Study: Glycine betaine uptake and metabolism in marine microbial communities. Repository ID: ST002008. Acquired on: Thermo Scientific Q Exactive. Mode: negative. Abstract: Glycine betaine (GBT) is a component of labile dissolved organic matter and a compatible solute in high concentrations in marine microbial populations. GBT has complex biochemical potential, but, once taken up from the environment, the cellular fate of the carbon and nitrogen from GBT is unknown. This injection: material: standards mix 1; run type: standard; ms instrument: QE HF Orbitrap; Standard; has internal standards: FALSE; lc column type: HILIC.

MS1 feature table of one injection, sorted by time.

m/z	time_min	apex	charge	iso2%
147.0668	2.49	3.7e5	-	-
136.0507	2.49	3.6e5	-	-
186.0781	2.49	3.4e5	-	-
129.0912	2.49	3.3e5	-	-
150.0665	2.49	3.1e5	-	-
95.0240	2.49	1.7e5	-	-
110.0349	2.49	1.5e5	-	-
72.0080	2.49	1.5e5	-	-
138.0188	2.49	1.2e5	-	-
336.3278	2.49	1.1e5	-	-
129.0547	2.51	1.3e5	-	-
269.2490	2.51	1.0e5	-	-
139.0277	2.52	1.9e5	-	-
99.0189	2.52	1.1e5	-	-
281.2488	2.52	1.1e5	-	-
612.7970	2.54	1.9e5	-	-
268.9249	2.56	1.4e5	-	-
74.9926	2.56	1.4e5	-	-
123.9011	2.56	1.1e5	-	-
61.0359	2.59	2.5e5	-	-
228.0961	2.59	1.9e5	-	-
191.0380	2.59	1.6e5	-	-
171.1020	2.60	1.5e5	-	-
336.8895	2.60	9.3e4	-	-
193.0502	2.62	3.1e5	-	-
111.0553	2.62	2.3e5	-	-
124.0506	2.62	2.0e5	-	-
81.0446	2.62	1.8e5	-	-
60.9671	2.63	4.1e5	-	-
154.0866	2.63	1.5e5	-	-
159.0478	2.65	1.9e5	-	-
132.0557	2.67	6.4e5	-	-
91.0290	2.67	5.5e5	-	-
120.0557	2.67	4.1e5	-	-
105.0447	2.67	3.4e5	-	-
157.0512	2.67	2.6e5	-	-
177.0775	2.67	1.8e5	-	-
124.0006	2.67	1.5e5	-	-
131.0353	2.68	3.0e5	-	-
186.0780	2.68	2.0e5	-	-
101.0597	2.70	4.3e5	-	-
187.0971	2.70	2.0e5	-	-
280.9834	2.70	1.3e5	-	-
336.8891	2.71	2.5e5	-	-
303.9029	2.71	1.8e5	-	-
129.0547	2.71	1.3e5	-	-
140.9647	2.71	1.3e5	-	-
146.9651	2.73	1.3e5	-	-
60.9733	2.73	1.3e5	-	-
250.9208	2.73	1.2e5	-	-
96.9590	2.73	1.0e5	-	-
228.0921	2.74	2.1e5	-	-
164.0346	2.74	1.9e5	-	-
122.0349	2.76	1.0e5	-	-
61.0031	2.78	3.0e5	-	-
74.9927	2.78	2.7e5	-	-
356.8857	2.78	1.7e5	-	-
409.8675	2.78	1.3e5	-	-
121.0285	2.81	3.3e5	-	-
87.0076	2.81	1.5e5	-	-
165.0187	2.81	1.2e5	-	-
115.0026	2.81	1.1e5	-	-
141.0006	2.81	9.1e4	-	-
60.9789	2.82	3.4e5	-	-
65.0134	2.82	2.9e5	-	-
111.0554	2.82	1.8e5	-	-
63.9995	2.82	1.7e5	-	-
546.8252	2.82	1.7e5	-	-
418.8657	2.82	1.5e5	-	-
210.0591	2.82	1.2e5	-	-
108.0193	2.82	8.2e4	-	-
180.9576	2.84	1.8e5	-	-
138.0188	2.84	1.4e5	-	-
103.9979	2.85	1.0e5	-	-
60.9566	2.87	3.7e5	-	-
94.9920	2.87	1.3e5	-	-
80.9157	2.88	1.1e5	-	-
61.0094	2.90	1.8e5	-	-
123.9011	2.90	1.7e5	-	-
90.9702	2.92	2.4e5	-	-
145.0511	2.95	6.2e5	-	-
92.0243	2.95	3.8e5	-	-
143.9148	2.95	2.5e5	-	-
118.0401	2.95	2.2e5	-	-
138.0664	2.95	2.1e5	-	-
121.0509	2.95	2.0e5	-	-
312.9022	2.95	1.8e5	-	-
102.0549	2.95	1.7e5	-	-
88.0029	2.95	1.4e5	-	-
246.9301	2.95	1.3e5	-	-
116.9334	2.96	6.5e5	-	-
60.9668	2.96	3.0e5	-	-
228.0876	2.96	2.1e5	-	-
60.9668	2.98	3.3e5	-	-
129.0548	2.98	1.1e5	-	-
105.9349	2.99	2.0e5	-	-
115.0391	2.99	1.9e5	-	-
184.0066	2.99	1.1e5	-	-
281.2484	3.01	1.1e5	-	-
114.0186	3.02	1.5e5	-	-
134.0462	3.04	6.4e5	-	-
61.0050	3.04	1.9e5	-	-
72.9919	3.04	1.6e5	-	-
148.0509	3.06	2.2e5	-	-
163.0618	3.06	1.7e5	-	-
72.0080	3.06	1.6e5	-	-
612.7973	3.06	1.5e5	-	-
95.0240	3.06	1.2e5	-	-
61.0269	3.07	3.3e5	-	-
228.0832	3.12	2.2e5	-	-
111.0553	3.12	1.9e5	-	-
100.0393	3.12	1.7e5	-	-
130.0400	3.12	1.3e5	-	-
246.9301	3.12	1.0e5	-	-
96.0080	3.13	1.6e5	-	-
61.0021	3.20	4.7e5	-	-
109.9409	3.20	1.6e5	-	-
136.0507	3.21	2.0e5	-	-
95.0240	3.23	1.3e5	-	-
60.9793	3.24	2.9e5	-	-
304.0791	3.26	3.3e5	-	-
60.8696	3.28	6.8e5	-	-
72.9920	3.28	1.3e5	-	-
61.0171	3.29	6.6e5	-	-
60.9671	3.29	5.1e5	-	-
227.2015	3.31	1.6e5	-	-
359.0195	3.32	2.2e5	-	-
280.9834	3.34	1.3e5	-	-
303.0579	3.35	2.2e5	-	-
96.0080	3.35	1.5e5	-	-
88.0029	3.35	1.4e5	-	-
263.0652	3.37	5.5e5	-	-
336.3279	3.40	1.2e5	-	-
138.0188	3.42	8.2e4	-	-
130.0402	3.43	3.5e5	-	-
171.0669	3.43	2.9e5	-	-
105.0447	3.43	2.3e5	-	-
68.0131	3.43	1.9e5	-	-
193.0502	3.43	1.6e5	-	-
91.0290	3.45	5.2e5	-	-
120.0557	3.45	4.5e5	-	-
121.0509	3.45	3.7e5	-	-
157.0511	3.45	3.5e5	-	-
123.0554	3.45	2.8e5	-	-
163.0618	3.45	2.6e5	-	-
148.0509	3.45	2.4e5	-	-
134.0351	3.45	2.2e5	-	-
136.0508	3.45	2.0e5	-	-
81.0446	3.45	1.5e5	-	-
177.0775	3.45	1.5e5	-	-
61.0269	3.46	3.4e5	-	-
92.0243	3.46	2.1e5	-	-
60.9733	3.46	1.6e5	-	-
72.9919	3.46	1.3e5	-	-
114.0186	3.46	1.2e5	-	-
184.0068	3.46	1.0e5	-	-
144.0559	3.48	1.3e5	-	-
101.0234	3.48	1.2e5	-	-
143.0706	3.48	1.2e5	-	-
126.0381	3.50	3.1e5	-	-
87.0077	3.51	1.4e5	-	-
235.1704	3.53	1.2e5	-	-
129.0911	3.54	1.8e5	-	-
88.0029	3.56	1.2e5	-	-
228.0770	3.59	2.1e5	-	-
120.0195	3.61	1.8e5	-	-
103.9979	3.61	1.1e5	-	-
268.9249	3.61	1.0e5	-	-
61.0031	3.62	4.1e5	-	-
61.0269	3.62	3.4e5	-	-
213.0733	3.62	1.5e5	-	-
124.0005	3.62	1.2e5	-	-
506.8327	3.65	1.9e5	-	-
227.2015	3.65	1.8e5	-	-
117.0183	3.65	1.8e5	-	-
164.0346	3.65	1.4e5	-	-
145.9827	3.65	1.4e5	-	-
157.0862	3.65	1.1e5	-	-
129.0548	3.67	9.7e4	-	-
61.0039	3.69	4.3e5	-	-
61.9983	3.70	2.3e5	-	-
90.9702	3.74	1.3e5	-	-
100.0393	3.74	9.2e4	-	-
228.0701	3.75	1.9e5	-	-
63.9995	3.77	1.8e5	-	-
210.0593	3.78	1.5e5	-	-
312.9021	3.78	1.0e5	-	-
61.0096	3.80	1.7e5	-	-
134.8938	3.80	1.2e5	-	-
138.0188	3.80	1.1e5	-	-
60.9670	3.81	6.3e5	-	-
121.0120	3.81	1.6e5	-	-
61.0359	3.83	2.0e5	-	-
281.2487	3.83	1.1e5	-	-
61.0271	3.86	3.2e5	-	-
213.0731	3.88	1.4e5	-	-
166.0478	3.89	1.5e5	-	-
228.0748	3.91	1.4e5	-	-
61.0045	3.92	4.5e5	-	-
63.9995	3.92	1.5e5	-	-
109.9410	3.92	1.3e5	-	-
171.1020	3.92	1.2e5	-	-
78.9177	3.92	1.1e5	-	-
249.9768	3.94	6.6e5	-	-
180.9575	3.94	1.6e5	-	-
154.0867	3.94	1.2e5	-	-
145.0691	3.96	3.3e5	-	-
214.0803	3.96	2.0e5	-	-
347.8859	3.96	1.6e5	-	-
91.0290	3.97	6.7e5	-	-
82.0399	3.97	6.4e5	-	-
145.0511	3.97	5.9e5	-	-
82.0287	3.97	4.9e5	-	-
120.0557	3.97	3.1e5	-	-
81.0446	3.97	3.1e5	-	-
74.0235	3.97	2.9e5	-	-
134.0351	3.97	2.2e5	-	-
99.0189	3.97	1.7e5	-	-
115.0027	3.99	1.1e5	-	-
268.9248	4.02	1.8e5	-	-
60.9785	4.03	2.6e5	-	-
143.9148	4.03	1.4e5	-	-
228.0697	4.05	2.4e5	-	-
281.2490	4.05	1.5e5	-	-
101.0233	4.05	1.1e5	-	-
61.0360	4.08	2.5e5	-	-
280.9835	4.10	1.4e5	-	-
213.0732	4.13	1.4e5	-	-
103.9978	4.14	1.3e5	-	-
61.0096	4.16	1.6e5	-	-
68.0130	4.18	2.5e5	-	-
72.9920	4.18	1.6e5	-	-
336.3282	4.18	1.5e5	-	-
246.9301	4.18	1.4e5	-	-
129.0547	4.19	1.2e5	-	-
120.0557	4.22	3.3e5	-	-
60.9474	4.22	3.1e5	-	-
118.0401	4.22	2.4e5	-	-
107.0434	4.22	2.4e5	-	-
150.0665	4.24	2.3e5	-	-
131.0354	4.24	1.7e5	-	-
139.9372	4.24	1.3e5	-	-
82.0287	4.26	3.9e5	-	-
60.9565	4.26	3.6e5	-	-
99.0189	4.26	1.5e5	-	-
96.0556	4.26	9.2e4	-	-
145.0511	4.27	6.1e5	-	-
132.0557	4.27	5.7e5	-	-
92.0243	4.27	2.7e5	-	-
148.0508	4.27	2.5e5	-	-
130.0401	4.27	2.4e5	-	-
105.0447	4.27	2.3e5	-	-
134.0351	4.27	2.3e5	-	-
347.8862	4.27	1.7e5	-	-
300.9798	4.27	1.7e5	-	-
96.0080	4.27	1.4e5	-	-
163.0617	4.27	1.3e5	-	-
124.0006	4.29	1.1e5	-	-
105.9349	4.32	1.4e5	-	-
367.8826	4.34	1.4e5	-	-
210.0591	4.35	1.0e5	-	-
60.9736	4.37	2.2e5	-	-
180.9575	4.40	1.2e5	-	-
136.0507	4.41	1.2e5	-	-
101.0233	4.41	1.0e5	-	-
61.0087	4.43	1.5e5	-	-
102.0550	4.43	1.3e5	-	-
612.7971	4.46	1.4e5	-	-
60.9665	4.48	5.0e5	-	-
213.0729	4.48	1.6e5	-	-
164.0346	4.48	1.6e5	-	-
268.9250	4.48	1.4e5	-	-
188.9049	4.51	1.9e5	-	-
81.0446	4.53	1.9e5	-	-
226.8302	4.53	1.8e5	-	-
139.9372	4.53	1.4e5	-	-
163.0618	4.54	3.5e5	-	-
136.0507	4.54	3.0e5	-	-
92.0243	4.54	3.0e5	-	-
316.7396	4.54	2.9e5	-	-
148.0508	4.54	2.8e5	-	-
150.0665	4.54	2.5e5	-	-
133.0511	4.54	1.9e5	-	-
217.8357	4.54	1.8e5	-	-
336.3279	4.56	1.3e5	-	-
88.0029	4.56	1.0e5	-	-
303.9029	4.57	1.4e5	-	-
228.0604	4.57	1.4e5	-	-
214.0805	4.59	1.1e5	-	-
473.2839	4.59	9.0e4	-	-
60.8696	4.61	6.4e5	-	-
215.8375	4.62	3.1e5	-	-
60.9800	4.65	3.3e5	-	-
118.0400	4.65	1.8e5	-	-
159.0668	4.65	1.6e5	-	-
268.9248	4.65	1.0e5	-	-
146.9652	4.72	2.6e5	-	-
74.9927	4.72	2.5e5	-	-
228.0633	4.72	2.0e5	-	-
336.3281	4.73	1.3e5	-	-
418.8662	4.73	1.3e5	-	-
154.0865	4.76	1.2e5	-	-
60.9670	4.78	5.2e5	-	-
114.0186	4.78	1.5e5	-	-
101.0233	4.78	1.0e5	-	-
91.0291	4.80	4.4e5	-	-
105.0447	4.81	3.1e5	-	-
159.0668	4.81	1.7e5	-	-
138.0664	4.81	1.5e5	-	-
87.0076	4.81	1.1e5	-	-
111.0553	4.83	1.4e5	-	-
145.0512	4.84	5.6e5	-	-
120.0557	4.84	3.9e5	-	-
171.0669	4.84	3.8e5	-	-
157.0512	4.84	3.4e5	-	-
148.0508	4.84	3.4e5	-	-
131.0354	4.84	3.4e5	-	-
134.0351	4.84	3.3e5	-	-
130.0401	4.84	2.7e5	-	-
153.7340	4.84	1.1e5	-	-
100.0393	4.84	8.8e4	-	-
89.0232	4.86	1.0e5	-	-
228.0583	4.92	2.1e5	-	-
61.0170	4.94	5.6e5	-	-
60.9672	4.94	3.8e5	-	-
367.8824	4.94	1.1e5	-	-
129.0547	4.94	1.0e5	-	-
118.9258	4.95	1.3e5	-	-
61.0023	4.97	5.5e5	-	-
109.9408	4.97	1.1e5	-	-
61.0043	4.98	2.1e5	-	-
103.9978	5.01	1.3e5	-	-
336.3279	5.03	1.1e5	-	-
100.0393	5.06	1.5e5	-	-
130.0401	5.07	3.6e5	-	-
157.0512	5.07	3.5e5	-	-
171.0668	5.07	3.3e5	-	-
118.0400	5.07	3.2e5	-	-
131.0353	5.07	2.7e5	-	-
228.0537	5.07	2.0e5	-	-
158.0075	5.07	1.9e5	-	-
215.0740	5.07	1.8e5	-	-
90.0086	5.07	1.7e5	-	-
143.9148	5.07	1.4e5	-	-
246.9301	5.07	1.3e5	-	-
144.0559	5.07	1.3e5	-	-
227.2015	5.09	2.0e5	-	-
65.0134	5.12	6.2e5	-	-
92.0243	5.12	5.3e5	-	-
186.0781	5.12	4.1e5	-	-
111.0554	5.12	3.9e5	-	-
133.0510	5.12	3.7e5	-	-
150.0665	5.12	3.5e5	-	-
147.0669	5.12	3.1e5	-	-
175.0618	5.12	2.7e5	-	-
107.0240	5.12	2.5e5	-	-
177.0775	5.12	2.4e5	-	-
122.0350	5.12	2.4e5	-	-
173.0827	5.12	2.1e5	-	-
189.0777	5.12	2.0e5	-	-
112.9982	5.12	1.9e5	-	-
76.9688	5.12	1.6e5	-	-
87.0076	5.13	1.2e5	-	-
60.9566	5.15	3.5e5	-	-
63.9995	5.15	1.4e5	-	-
137.0347	5.16	1.3e5	-	-
96.0080	5.16	1.1e5	-	-
101.0233	5.16	9.6e4	-	-
193.0502	5.18	2.0e5	-	-
88.0029	5.18	1.1e5	-	-
154.0866	5.21	1.5e5	-	-
120.0557	5.22	5.4e5	-	-
121.0509	5.22	4.4e5	-	-
284.2681	5.24	2.6e5	-	-
99.9247	5.25	2.2e5	-	-
117.0183	5.25	1.3e5	-	-
138.0188	5.27	1.3e5	-	-
210.0592	5.27	1.3e5	-	-
74.0235	5.30	4.1e5	-	-
135.0496	5.31	3.2e5	-	-
152.0321	5.33	1.4e5	-	-
100.0393	5.37	1.1e5	-	-
92.0243	5.39	6.3e5	-	-
123.0554	5.39	5.2e5	-	-
163.0617	5.39	5.1e5	-	-
148.0508	5.39	4.6e5	-	-
81.0446	5.39	3.6e5	-	-
173.0827	5.39	3.3e5	-	-
138.0664	5.39	2.4e5	-	-
213.0731	5.39	1.6e5	-	-
233.9725	5.40	2.5e5	-	-
61.0026	5.42	5.7e5	-	-
197.0424	5.42	2.0e5	-	-
61.0270	5.43	3.4e5	-	-
281.2489	5.43	1.1e5	-	-
115.0027	5.45	1.1e5	-	-
124.0006	5.45	8.0e4	-	-
60.9571	5.46	2.6e5	-	-
186.1495	5.46	2.1e5	-	-
228.0530	5.46	1.3e5	-	-
